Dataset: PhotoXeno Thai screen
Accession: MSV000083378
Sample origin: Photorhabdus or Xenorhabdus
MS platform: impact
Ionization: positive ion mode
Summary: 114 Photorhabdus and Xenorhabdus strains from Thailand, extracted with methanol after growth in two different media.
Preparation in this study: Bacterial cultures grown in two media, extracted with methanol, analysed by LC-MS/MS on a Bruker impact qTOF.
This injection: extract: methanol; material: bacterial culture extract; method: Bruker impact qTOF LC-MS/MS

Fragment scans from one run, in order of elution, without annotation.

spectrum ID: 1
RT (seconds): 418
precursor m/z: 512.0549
Peak m/z | Intensity
:-: | :-:
102.066 | 602
124.080 | 480
133.085 | 999
146.093 | 474
155.098 | 353
168.107 | 301
177.111 | 887
190.120 | 275
199.126 | 473
221.137 | 302

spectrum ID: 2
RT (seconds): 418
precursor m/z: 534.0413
Peak m/z | Intensity
:-: | :-:
102.067 | 461
124.080 | 436
133.085 | 999
146.093 | 338
155.099 | 357
168.107 | 146
177.112 | 645
199.125 | 238
221.138 | 346
265.165 | 153

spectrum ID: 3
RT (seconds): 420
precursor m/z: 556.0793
Peak m/z | Intensity
:-: | :-:
102.066 | 406
124.080 | 451
133.085 | 999
146.093 | 327
155.098 | 381
168.107 | 155
177.112 | 640
199.125 | 257
221.138 | 320
243.151 | 156

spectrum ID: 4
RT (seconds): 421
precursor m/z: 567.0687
Peak m/z | Intensity
:-: | :-:
102.066 | 483
124.080 | 470
133.085 | 999
146.093 | 314
155.099 | 361
177.112 | 662
199.125 | 270
221.138 | 347
243.151 | 162
265.164 | 162

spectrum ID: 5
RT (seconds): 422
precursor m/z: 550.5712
Peak m/z | Intensity
:-: | :-:
102.066 | 471
124.079 | 419
133.085 | 999
144.077 | 208
146.094 | 376
155.099 | 480
168.108 | 197
177.112 | 750
199.125 | 322
221.138 | 451

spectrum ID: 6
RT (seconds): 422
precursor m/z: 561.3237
Peak m/z | Intensity
:-: | :-:
102.066 | 379
124.080 | 511
133.085 | 999
144.076 | 241
146.093 | 332
155.098 | 378
166.090 | 323
177.112 | 523
199.125 | 288
221.138 | 306

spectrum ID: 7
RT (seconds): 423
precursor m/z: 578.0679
Peak m/z | Intensity
:-: | :-:
102.066 | 470
124.080 | 506
133.085 | 999
146.093 | 341
155.098 | 410
168.107 | 188
177.112 | 729
199.126 | 308
221.138 | 370
243.151 | 180

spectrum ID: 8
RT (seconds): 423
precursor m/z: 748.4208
Peak m/z | Intensity
:-: | :-:
124.080 | 333
133.085 | 999
146.094 | 285
177.112 | 727
188.103 | 331
199.126 | 451
221.137 | 297
232.129 | 315
317.206 | 637
748.424 | 498

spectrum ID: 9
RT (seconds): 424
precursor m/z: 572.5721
Peak m/z | Intensity
:-: | :-:
102.066 | 403
124.080 | 465
133.085 | 999
144.076 | 232
146.093 | 353
155.098 | 321
168.107 | 215
177.112 | 755
199.125 | 270
221.138 | 412

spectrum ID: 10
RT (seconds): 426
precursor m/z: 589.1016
Peak m/z | Intensity
:-: | :-:
102.066 | 351
124.080 | 451
133.085 | 999
146.093 | 334
155.098 | 461
177.112 | 588
199.125 | 264
221.138 | 386
243.152 | 205
265.164 | 155

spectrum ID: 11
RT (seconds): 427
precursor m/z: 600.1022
Peak m/z | Intensity
:-: | :-:
102.066 | 370
124.080 | 492
133.085 | 999
146.093 | 300
155.098 | 354
177.112 | 648
199.125 | 286
221.138 | 377
243.152 | 173
265.164 | 178

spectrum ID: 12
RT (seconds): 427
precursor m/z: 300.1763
Peak m/z | Intensity
:-: | :-:
200.047 | 82
215.034 | 102
228.042 | 177
229.049 | 85
256.037 | 225
257.043 | 191
258.049 | 230
285.040 | 138
286.048 | 999
287.051 | 148

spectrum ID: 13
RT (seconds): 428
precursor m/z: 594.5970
Peak m/z | Intensity
:-: | :-:
102.067 | 390
124.080 | 548
133.085 | 999
144.076 | 224
146.093 | 337
155.099 | 369
177.112 | 608
188.102 | 220
221.138 | 405
243.152 | 203

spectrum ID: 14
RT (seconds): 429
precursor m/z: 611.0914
Peak m/z | Intensity
:-: | :-:
102.066 | 392
124.080 | 438
133.085 | 999
146.093 | 317
155.099 | 368
168.107 | 164
177.112 | 666
199.125 | 302
221.138 | 344
265.165 | 189

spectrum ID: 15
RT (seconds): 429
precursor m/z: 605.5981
Peak m/z | Intensity
:-: | :-:
102.066 | 455
124.081 | 419
133.085 | 999
146.094 | 242
155.098 | 319
168.107 | 170
177.112 | 664
199.125 | 226
221.139 | 325
265.165 | 183

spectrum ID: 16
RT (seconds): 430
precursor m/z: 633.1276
Peak m/z | Intensity
:-: | :-:
102.066 | 350
124.080 | 376
133.085 | 999
146.093 | 308
155.099 | 346
177.112 | 628
199.125 | 250
221.139 | 376
243.151 | 196
265.165 | 177

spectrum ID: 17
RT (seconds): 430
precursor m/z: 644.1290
Peak m/z | Intensity
:-: | :-:
102.066 | 357
124.080 | 448
133.085 | 999
146.093 | 354
155.098 | 335
168.107 | 162
177.112 | 697
199.125 | 268
221.138 | 430
243.151 | 166

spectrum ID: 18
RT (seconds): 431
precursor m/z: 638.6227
Peak m/z | Intensity
:-: | :-:
102.067 | 407
124.080 | 476
133.086 | 999
146.094 | 394
155.098 | 341
166.090 | 257
177.112 | 739
199.125 | 312
221.139 | 420
243.152 | 239

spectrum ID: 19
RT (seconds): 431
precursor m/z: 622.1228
Peak m/z | Intensity
:-: | :-:
102.066 | 370
124.080 | 319
133.085 | 999
146.093 | 251
155.099 | 362
168.107 | 214
177.112 | 764
199.126 | 211
221.139 | 412
243.152 | 219

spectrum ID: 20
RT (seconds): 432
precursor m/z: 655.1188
Peak m/z | Intensity
:-: | :-:
102.066 | 357
124.080 | 407
133.085 | 999
146.093 | 280
155.099 | 306
177.112 | 608
199.125 | 236
221.138 | 372
265.164 | 172
339.048 | 222

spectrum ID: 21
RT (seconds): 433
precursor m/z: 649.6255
Peak m/z | Intensity
:-: | :-:
102.067 | 347
124.080 | 368
133.085 | 999
144.076 | 229
146.093 | 350
155.099 | 287
177.112 | 662
199.125 | 218
221.139 | 350
339.048 | 261

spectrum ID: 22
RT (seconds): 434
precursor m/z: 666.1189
Peak m/z | Intensity
:-: | :-:
102.066 | 332
124.080 | 346
133.085 | 999
146.093 | 336
155.099 | 311
177.112 | 696
199.125 | 274
221.138 | 369
243.152 | 191
265.165 | 157

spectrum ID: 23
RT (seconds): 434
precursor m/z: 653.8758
Peak m/z | Intensity
:-: | :-:
102.066 | 180
124.080 | 174
133.085 | 424
146.093 | 141
155.098 | 237
177.112 | 328
199.125 | 112
221.139 | 180
339.048 | 999
340.051 | 160

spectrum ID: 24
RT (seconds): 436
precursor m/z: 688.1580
Peak m/z | Intensity
:-: | :-:
102.066 | 356
124.080 | 429
133.085 | 999
146.093 | 340
155.098 | 285
168.107 | 212
177.112 | 699
199.125 | 281
221.138 | 440
243.152 | 191

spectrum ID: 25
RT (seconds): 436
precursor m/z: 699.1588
Peak m/z | Intensity
:-: | :-:
102.066 | 270
124.080 | 343
133.085 | 999
146.093 | 322
155.098 | 273
177.112 | 636
199.125 | 212
221.138 | 288
243.152 | 166
265.165 | 156

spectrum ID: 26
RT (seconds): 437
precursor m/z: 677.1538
Peak m/z | Intensity
:-: | :-:
102.067 | 250
124.080 | 335
133.085 | 999
146.093 | 343
155.099 | 274
168.106 | 176
177.112 | 649
199.125 | 224
221.138 | 329
243.152 | 175

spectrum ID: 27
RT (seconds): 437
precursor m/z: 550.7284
Peak m/z | Intensity
:-: | :-:
102.066 | 526
124.080 | 558
133.085 | 999
146.093 | 354
155.099 | 396
166.090 | 155
168.107 | 202
177.112 | 681
199.126 | 273
221.139 | 336

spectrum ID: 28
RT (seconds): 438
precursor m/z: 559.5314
Peak m/z | Intensity
:-: | :-:
102.067 | 484
124.080 | 569
133.085 | 999
146.093 | 380
155.099 | 356
168.107 | 209
177.112 | 756
199.125 | 236
221.138 | 324
243.151 | 155

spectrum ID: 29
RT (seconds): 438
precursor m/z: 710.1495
Peak m/z | Intensity
:-: | :-:
102.066 | 248
124.080 | 407
133.085 | 999
146.093 | 282
155.099 | 255
177.112 | 605
199.125 | 289
221.138 | 314
243.151 | 177
265.164 | 182

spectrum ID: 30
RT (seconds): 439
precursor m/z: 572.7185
Peak m/z | Intensity
:-: | :-:
102.066 | 439
124.080 | 530
133.085 | 999
144.076 | 142
146.093 | 369
155.099 | 346
168.107 | 205
177.112 | 602
199.125 | 279
221.138 | 337

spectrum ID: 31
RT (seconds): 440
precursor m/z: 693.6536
Peak m/z | Intensity
:-: | :-:
102.066 | 249
124.080 | 390
133.085 | 999
146.092 | 295
155.098 | 298
166.089 | 247
177.112 | 636
199.125 | 243
221.140 | 445
243.152 | 227

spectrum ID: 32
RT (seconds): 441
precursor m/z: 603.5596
Peak m/z | Intensity
:-: | :-:
102.066 | 455
124.080 | 514
133.085 | 999
146.093 | 375
155.099 | 355
168.107 | 169
177.112 | 611
199.125 | 227
221.138 | 319
243.151 | 149

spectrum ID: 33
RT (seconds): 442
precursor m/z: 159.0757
Peak m/z | Intensity
:-: | :-:
102.045 | 104
115.053 | 274
116.059 | 37
117.069 | 123
126.046 | 65
127.053 | 192
128.061 | 999
129.067 | 187
155.060 | 202
157.065 | 34

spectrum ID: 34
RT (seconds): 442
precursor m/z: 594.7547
Peak m/z | Intensity
:-: | :-:
102.067 | 477
124.080 | 544
133.085 | 999
146.093 | 370
155.099 | 360
166.090 | 144
168.107 | 197
177.112 | 711
199.125 | 242
221.138 | 335

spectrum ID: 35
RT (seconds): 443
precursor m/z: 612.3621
Peak m/z | Intensity
:-: | :-:
102.066 | 388
124.080 | 468
133.085 | 999
146.093 | 342
155.099 | 355
168.107 | 176
177.112 | 657
199.125 | 203
221.138 | 289
265.165 | 167

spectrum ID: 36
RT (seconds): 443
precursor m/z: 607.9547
Peak m/z | Intensity
:-: | :-:
102.067 | 421
124.080 | 503
133.085 | 999
146.093 | 380
155.098 | 317
168.107 | 153
177.112 | 639
199.125 | 226
221.138 | 325
243.151 | 151

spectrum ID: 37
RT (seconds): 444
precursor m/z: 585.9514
Peak m/z | Intensity
:-: | :-:
102.066 | 474
124.080 | 460
133.085 | 999
146.093 | 472
155.098 | 303
166.090 | 271
168.107 | 273
177.112 | 711
199.125 | 241
221.138 | 367

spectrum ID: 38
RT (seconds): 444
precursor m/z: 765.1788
Peak m/z | Intensity
:-: | :-:
102.066 | 347
124.080 | 323
133.085 | 999
144.076 | 378
146.094 | 280
155.098 | 360
166.090 | 271
177.112 | 754
188.103 | 208
221.139 | 455

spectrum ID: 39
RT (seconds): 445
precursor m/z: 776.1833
Peak m/z | Intensity
:-: | :-:
102.067 | 207
117.090 | 236
133.086 | 999
144.075 | 244
146.094 | 357
155.099 | 377
177.112 | 867
199.125 | 270
221.138 | 474
265.165 | 230

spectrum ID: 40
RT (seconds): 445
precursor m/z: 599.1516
Peak m/z | Intensity
:-: | :-:
102.067 | 384
124.080 | 469
133.085 | 999
144.076 | 226
146.093 | 388
155.098 | 252
166.090 | 211
177.112 | 699
221.139 | 333
321.073 | 290

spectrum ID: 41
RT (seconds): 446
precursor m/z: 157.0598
Peak m/z | Intensity
:-: | :-:
102.046 | 78
103.053 | 39
115.054 | 90
117.069 | 35
126.046 | 59
127.054 | 223
128.061 | 999
129.068 | 195
145.064 | 26
155.060 | 218

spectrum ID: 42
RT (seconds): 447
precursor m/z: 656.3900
Peak m/z | Intensity
:-: | :-:
102.066 | 376
124.080 | 443
133.085 | 999
146.093 | 383
155.098 | 299
166.090 | 168
168.107 | 198
177.112 | 675
199.125 | 169
221.138 | 312

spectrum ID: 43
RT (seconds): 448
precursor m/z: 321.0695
Peak m/z | Intensity
:-: | :-:
117.068 | 668
131.001 | 355
134.059 | 711
148.076 | 368
152.069 | 460
152.947 | 693
159.042 | 999
162.973 | 441
168.916 | 472
302.042 | 772

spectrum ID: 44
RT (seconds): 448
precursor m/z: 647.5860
Peak m/z | Intensity
:-: | :-:
102.066 | 282
124.080 | 404
133.085 | 999
144.076 | 203
146.093 | 314
155.099 | 232
166.090 | 241
168.107 | 216
177.112 | 588
221.138 | 297

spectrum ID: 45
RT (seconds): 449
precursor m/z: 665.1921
Peak m/z | Intensity
:-: | :-:
102.066 | 315
124.080 | 386
133.085 | 999
144.076 | 209
146.093 | 302
155.099 | 278
166.090 | 203
168.107 | 206
177.112 | 521
221.139 | 337

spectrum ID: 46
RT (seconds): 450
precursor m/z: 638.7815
Peak m/z | Intensity
:-: | :-:
102.066 | 361
124.080 | 377
133.085 | 999
146.093 | 332
155.099 | 296
168.107 | 197
177.112 | 521
199.125 | 233
221.138 | 361
243.151 | 172

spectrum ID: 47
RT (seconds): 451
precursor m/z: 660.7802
Peak m/z | Intensity
:-: | :-:
102.066 | 346
124.080 | 440
133.085 | 999
146.093 | 288
155.098 | 250
168.107 | 226
177.112 | 621
199.125 | 233
221.138 | 300
355.270 | 252

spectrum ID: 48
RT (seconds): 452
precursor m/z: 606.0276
Peak m/z | Intensity
:-: | :-:
102.066 | 511
124.080 | 580
133.085 | 999
144.076 | 161
146.093 | 385
155.098 | 320
168.107 | 193
177.112 | 627
199.125 | 231
221.139 | 350

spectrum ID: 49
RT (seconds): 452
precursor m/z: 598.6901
Peak m/z | Intensity
:-: | :-:
102.066 | 489
124.080 | 595
133.085 | 999
146.093 | 396
155.098 | 332
168.107 | 200
177.112 | 662
199.125 | 221
221.139 | 313
309.180 | 399

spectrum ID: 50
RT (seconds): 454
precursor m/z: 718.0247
Peak m/z | Intensity
:-: | :-:
102.066 | 395
124.080 | 434
133.085 | 999
144.077 | 259
146.094 | 293
166.090 | 346
177.112 | 692
188.103 | 296
199.125 | 263
221.138 | 383

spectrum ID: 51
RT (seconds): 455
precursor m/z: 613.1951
Peak m/z | Intensity
:-: | :-:
102.066 | 352
124.080 | 466
133.086 | 673
146.093 | 283
155.099 | 248
177.112 | 453
199.126 | 184
221.138 | 233
299.165 | 999
300.168 | 154

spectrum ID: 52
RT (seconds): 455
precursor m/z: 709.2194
Peak m/z | Intensity
:-: | :-:
102.067 | 353
124.080 | 412
133.085 | 999
146.093 | 291
155.098 | 204
166.091 | 161
177.112 | 645
188.103 | 175
199.125 | 166
221.138 | 232

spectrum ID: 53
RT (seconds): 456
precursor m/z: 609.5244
Peak m/z | Intensity
:-: | :-:
102.066 | 217
124.080 | 243
133.085 | 462
146.093 | 181
155.099 | 134
168.107 | 98
177.112 | 323
199.125 | 121
221.138 | 142
299.165 | 999

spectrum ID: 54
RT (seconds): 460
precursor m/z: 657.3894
Peak m/z | Intensity
:-: | :-:
102.066 | 393
124.080 | 421
133.085 | 999
146.093 | 384
155.099 | 273
177.112 | 630
221.138 | 243
337.068 | 341
338.071 | 541
339.074 | 414

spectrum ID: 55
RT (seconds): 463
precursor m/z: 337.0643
Peak m/z | Intensity
:-: | :-:
101.949 | 841
123.004 | 526
130.084 | 579
142.083 | 427
166.995 | 999
179.964 | 592
185.164 | 434
197.975 | 670
209.087 | 802
291.105 | 289

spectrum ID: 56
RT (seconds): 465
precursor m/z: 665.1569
Peak m/z | Intensity
:-: | :-:
102.066 | 603
124.080 | 567
133.085 | 999
144.076 | 224
146.093 | 305
166.090 | 191
168.107 | 134
177.112 | 400
337.069 | 124
351.083 | 332

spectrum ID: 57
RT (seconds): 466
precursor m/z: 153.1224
Peak m/z | Intensity
:-: | :-:
95.083 | 221
100.942 | 257
101.011 | 233
103.055 | 329
103.986 | 281
105.068 | 245
107.083 | 185
119.003 | 209
127.053 | 455
128.062 | 999

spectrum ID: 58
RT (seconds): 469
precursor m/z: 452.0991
Peak m/z | Intensity
:-: | :-:
134.026 | 540
166.000 | 171
239.106 | 547
243.047 | 755
254.129 | 264
271.078 | 242
285.095 | 291
286.102 | 999
287.106 | 190
317.066 | 458

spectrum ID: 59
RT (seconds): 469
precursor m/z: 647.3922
Peak m/z | Intensity
:-: | :-:
102.066 | 668
124.080 | 655
133.085 | 999
144.076 | 216
146.093 | 286
166.091 | 159
168.107 | 132
177.112 | 350
210.116 | 126
221.138 | 128

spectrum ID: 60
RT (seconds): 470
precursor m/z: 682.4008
Peak m/z | Intensity
:-: | :-:
102.066 | 606
124.080 | 461
133.085 | 999
144.076 | 219
146.093 | 314
155.098 | 149
166.090 | 216
168.106 | 146
177.112 | 397
221.138 | 145

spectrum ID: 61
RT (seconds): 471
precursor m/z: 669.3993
Peak m/z | Intensity
:-: | :-:
102.066 | 675
117.090 | 141
124.080 | 558
133.085 | 999
144.077 | 366
146.093 | 275
155.098 | 114
166.090 | 277
177.112 | 381
188.103 | 186

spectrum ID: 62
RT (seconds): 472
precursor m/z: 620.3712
Peak m/z | Intensity
:-: | :-:
102.066 | 630
117.090 | 148
124.080 | 546
133.085 | 999
144.076 | 221
146.094 | 234
155.098 | 148
166.090 | 126
177.112 | 346
188.103 | 111

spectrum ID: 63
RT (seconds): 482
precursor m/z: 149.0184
Peak m/z | Intensity
:-: | :-:
95.060 | 80
103.053 | 578
104.053 | 64
105.045 | 98
105.070 | 100
106.968 | 71
121.036 | 999
122.038 | 82
123.065 | 69
131.050 | 71

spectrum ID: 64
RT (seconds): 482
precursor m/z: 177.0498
Peak m/z | Intensity
:-: | :-:
101.002 | 55
111.043 | 51
115.054 | 64
117.068 | 64
121.028 | 553
122.032 | 61
148.966 | 27
149.023 | 999
149.043 | 35
150.025 | 129

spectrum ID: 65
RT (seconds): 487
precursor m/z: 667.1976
Peak m/z | Intensity
:-: | :-:
102.066 | 542
117.090 | 179
124.080 | 540
133.085 | 999
144.076 | 190
146.093 | 258
155.098 | 162
166.090 | 126
168.107 | 109
177.112 | 327

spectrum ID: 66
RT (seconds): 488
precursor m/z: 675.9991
Peak m/z | Intensity
:-: | :-:
102.066 | 614
117.090 | 200
124.080 | 636
133.085 | 999
144.076 | 175
146.093 | 365
155.099 | 175
166.090 | 99
177.112 | 356
188.103 | 102

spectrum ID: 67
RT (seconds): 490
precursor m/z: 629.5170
Peak m/z | Intensity
:-: | :-:
102.066 | 562
117.091 | 176
124.080 | 610
133.085 | 999
146.094 | 351
155.098 | 410
168.107 | 219
177.112 | 678
199.125 | 197
221.138 | 324

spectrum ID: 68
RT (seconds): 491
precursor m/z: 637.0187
Peak m/z | Intensity
:-: | :-:
102.067 | 777
117.090 | 138
124.080 | 643
133.085 | 999
144.077 | 119
146.093 | 366
155.098 | 149
168.106 | 149
177.112 | 320
637.027 | 104

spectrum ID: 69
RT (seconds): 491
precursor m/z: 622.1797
Peak m/z | Intensity
:-: | :-:
102.066 | 470
124.080 | 596
133.085 | 999
146.093 | 443
155.098 | 361
168.106 | 280
177.112 | 632
221.138 | 397
618.422 | 504
619.424 | 298

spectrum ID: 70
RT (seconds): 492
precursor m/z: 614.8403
Peak m/z | Intensity
:-: | :-:
102.067 | 474
117.090 | 162
124.080 | 561
133.085 | 999
146.093 | 418
155.099 | 218
168.107 | 182
177.112 | 534
199.125 | 230
221.138 | 237

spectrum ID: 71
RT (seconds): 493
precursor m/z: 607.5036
Peak m/z | Intensity
:-: | :-:
102.066 | 936
117.091 | 100
124.080 | 617
133.085 | 999
144.076 | 136
146.093 | 296
155.099 | 96
177.112 | 375
188.102 | 90
315.160 | 223

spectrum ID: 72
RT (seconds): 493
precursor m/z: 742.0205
Peak m/z | Intensity
:-: | :-:
102.066 | 412
117.090 | 315
124.081 | 301
133.085 | 999
144.076 | 263
146.093 | 236
177.112 | 773
199.125 | 262
221.138 | 314
243.151 | 265

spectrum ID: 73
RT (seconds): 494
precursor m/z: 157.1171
Peak m/z | Intensity
:-: | :-:
106.998 | 311
116.059 | 299
127.054 | 317
128.061 | 743
129.069 | 505
152.062 | 390
153.069 | 402
154.079 | 372
155.060 | 999
155.084 | 305

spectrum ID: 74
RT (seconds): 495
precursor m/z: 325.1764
Peak m/z | Intensity
:-: | :-:
117.069 | 685
120.080 | 975
131.048 | 106
152.946 | 164
155.084 | 118
198.222 | 821
199.224 | 124
244.227 | 198
309.972 | 126
325.181 | 999

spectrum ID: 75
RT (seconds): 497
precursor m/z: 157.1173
Peak m/z | Intensity
:-: | :-:
115.053 | 565
126.045 | 191
127.052 | 380
128.061 | 940
129.069 | 414
152.061 | 387
153.069 | 999
154.077 | 322
155.059 | 479
155.084 | 828

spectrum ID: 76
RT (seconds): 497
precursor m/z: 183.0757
Peak m/z | Intensity
:-: | :-:
115.053 | 919
127.052 | 330
128.061 | 721
129.068 | 507
152.062 | 367
153.070 | 843
154.077 | 679
155.059 | 538
155.085 | 992
165.070 | 999

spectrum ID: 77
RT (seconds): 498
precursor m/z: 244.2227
Peak m/z | Intensity
:-: | :-:
107.048 | 164
135.043 | 118
165.071 | 152
166.076 | 114
167.085 | 130
198.221 | 999
199.226 | 139
211.075 | 200
212.082 | 292
213.088 | 152

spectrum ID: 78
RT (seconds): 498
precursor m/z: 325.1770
Peak m/z | Intensity
:-: | :-:
103.052 | 112
117.070 | 432
118.076 | 95
120.080 | 999
131.085 | 136
152.947 | 135
155.085 | 93
166.086 | 475
198.221 | 419
325.181 | 670

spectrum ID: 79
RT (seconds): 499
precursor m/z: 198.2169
Peak m/z | Intensity
:-: | :-:
115.053 | 764
117.069 | 216
128.061 | 999
129.069 | 391
141.069 | 198
143.085 | 619
153.070 | 389
154.076 | 243
155.060 | 217
155.085 | 557

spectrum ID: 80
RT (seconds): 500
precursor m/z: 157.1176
Peak m/z | Intensity
:-: | :-:
115.053 | 624
126.046 | 68
127.053 | 322
128.061 | 999
129.069 | 342
152.061 | 320
153.069 | 481
154.076 | 237
155.060 | 416
155.084 | 403

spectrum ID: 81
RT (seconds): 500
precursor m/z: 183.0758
Peak m/z | Intensity
:-: | :-:
115.053 | 999
127.053 | 258
128.061 | 681
129.069 | 515
152.062 | 361
153.069 | 942
154.076 | 403
155.060 | 470
155.085 | 733
165.070 | 869

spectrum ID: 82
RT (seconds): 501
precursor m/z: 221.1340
Peak m/z | Intensity
:-: | :-:
107.049 | 160
115.052 | 105
121.028 | 250
128.061 | 189
134.957 | 153
149.023 | 999
165.070 | 113
190.078 | 250
191.085 | 374
192.088 | 168

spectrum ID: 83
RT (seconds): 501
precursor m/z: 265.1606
Peak m/z | Intensity
:-: | :-:
117.000 | 295
152.070 | 519
153.068 | 519
155.085 | 999
183.081 | 327
191.085 | 455
192.091 | 852
195.046 | 256
220.089 | 333
239.038 | 346

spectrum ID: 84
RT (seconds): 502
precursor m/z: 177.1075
Peak m/z | Intensity
:-: | :-:
115.053 | 779
117.070 | 354
128.061 | 999
129.068 | 493
149.022 | 178
152.060 | 400
153.070 | 280
154.077 | 245
155.084 | 386
165.070 | 570

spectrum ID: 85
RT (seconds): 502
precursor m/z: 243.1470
Peak m/z | Intensity
:-: | :-:
105.068 | 385
107.048 | 560
120.080 | 462
135.043 | 376
153.069 | 479
155.085 | 374
163.075 | 401
211.076 | 688
212.083 | 999
213.091 | 479

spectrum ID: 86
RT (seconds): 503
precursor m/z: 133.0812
Peak m/z | Intensity
:-: | :-:
95.049 | 95
102.045 | 388
103.054 | 549
105.042 | 128
105.069 | 322
115.054 | 151
127.056 | 283
128.061 | 999
129.068 | 414
131.083 | 102

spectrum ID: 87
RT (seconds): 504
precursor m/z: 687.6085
Peak m/z | Intensity
:-: | :-:
102.066 | 634
117.091 | 164
124.080 | 497
133.085 | 999
144.076 | 248
146.094 | 316
155.098 | 207
166.090 | 201
177.112 | 475
188.103 | 141

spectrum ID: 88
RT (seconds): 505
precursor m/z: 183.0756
Peak m/z | Intensity
:-: | :-:
115.054 | 999
127.053 | 295
128.061 | 663
129.069 | 495
152.061 | 347
153.069 | 907
154.076 | 382
155.060 | 399
155.085 | 917
165.069 | 947

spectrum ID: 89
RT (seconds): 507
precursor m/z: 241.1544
Peak m/z | Intensity
:-: | :-:
105.069 | 345
117.070 | 207
118.073 | 205
129.068 | 431
141.071 | 257
155.088 | 239
165.070 | 207
181.101 | 999
195.115 | 426
223.149 | 286

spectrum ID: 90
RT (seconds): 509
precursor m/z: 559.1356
Peak m/z | Intensity
:-: | :-:
102.066 | 730
117.090 | 96
124.080 | 586
133.085 | 999
144.076 | 189
146.094 | 245
155.098 | 191
166.091 | 145
168.107 | 105
177.112 | 332

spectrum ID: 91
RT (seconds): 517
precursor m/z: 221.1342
Peak m/z | Intensity
:-: | :-:
121.028 | 312
126.037 | 261
128.062 | 329
134.955 | 221
143.085 | 227
146.060 | 488
149.023 | 999
164.925 | 227
191.028 | 250
191.084 | 284

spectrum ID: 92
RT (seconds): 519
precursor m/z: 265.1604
Peak m/z | Intensity
:-: | :-:
95.085 | 341
117.069 | 308
120.011 | 215
129.066 | 266
152.072 | 196
168.957 | 196
191.086 | 434
192.093 | 243
220.086 | 247
224.237 | 999

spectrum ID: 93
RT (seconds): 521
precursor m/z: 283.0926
Peak m/z | Intensity
:-: | :-:
95.084 | 353
136.930 | 206
191.085 | 761
192.093 | 999
202.078 | 182
203.086 | 334
220.088 | 772
240.042 | 195
241.050 | 215
270.053 | 990

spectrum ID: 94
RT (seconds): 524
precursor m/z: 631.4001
Peak m/z | Intensity
:-: | :-:
99.080 | 166
102.066 | 564
117.090 | 186
124.080 | 577
133.085 | 999
144.076 | 222
146.094 | 276
155.099 | 202
166.090 | 238
177.112 | 417

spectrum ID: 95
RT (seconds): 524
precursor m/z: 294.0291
Peak m/z | Intensity
:-: | :-:
117.069 | 169
162.055 | 237
190.034 | 167
190.086 | 999
205.110 | 316
233.057 | 142
236.086 | 150
237.090 | 252
266.118 | 234
281.140 | 209

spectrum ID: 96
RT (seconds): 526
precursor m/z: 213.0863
Peak m/z | Intensity
:-: | :-:
103.053 | 239
107.048 | 999
128.061 | 171
135.044 | 403
152.062 | 480
165.070 | 614
166.076 | 215
167.085 | 222
176.062 | 172
177.069 | 145

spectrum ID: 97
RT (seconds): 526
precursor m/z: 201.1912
Peak m/z | Intensity
:-: | :-:
128.063 | 222
151.056 | 152
152.061 | 999
153.070 | 601
155.057 | 167
165.069 | 176
176.061 | 185
181.064 | 361
197.060 | 161
199.074 | 267

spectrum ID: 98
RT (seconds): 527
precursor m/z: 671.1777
Peak m/z | Intensity
:-: | :-:
102.066 | 541
117.090 | 279
124.079 | 657
133.085 | 999
144.077 | 318
146.093 | 489
155.098 | 285
177.112 | 595
213.092 | 444
255.137 | 584

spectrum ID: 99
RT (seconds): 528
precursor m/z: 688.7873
Peak m/z | Intensity
:-: | :-:
102.067 | 694
117.089 | 284
124.080 | 755
133.086 | 999
155.099 | 443
157.122 | 283
177.112 | 684
199.126 | 314
221.139 | 533
255.138 | 277

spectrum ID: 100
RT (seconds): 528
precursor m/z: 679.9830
Peak m/z | Intensity
:-: | :-:
102.067 | 346
117.089 | 314
124.079 | 374
133.085 | 999
146.093 | 440
155.099 | 233
166.090 | 194
177.113 | 471
221.138 | 355
255.138 | 289
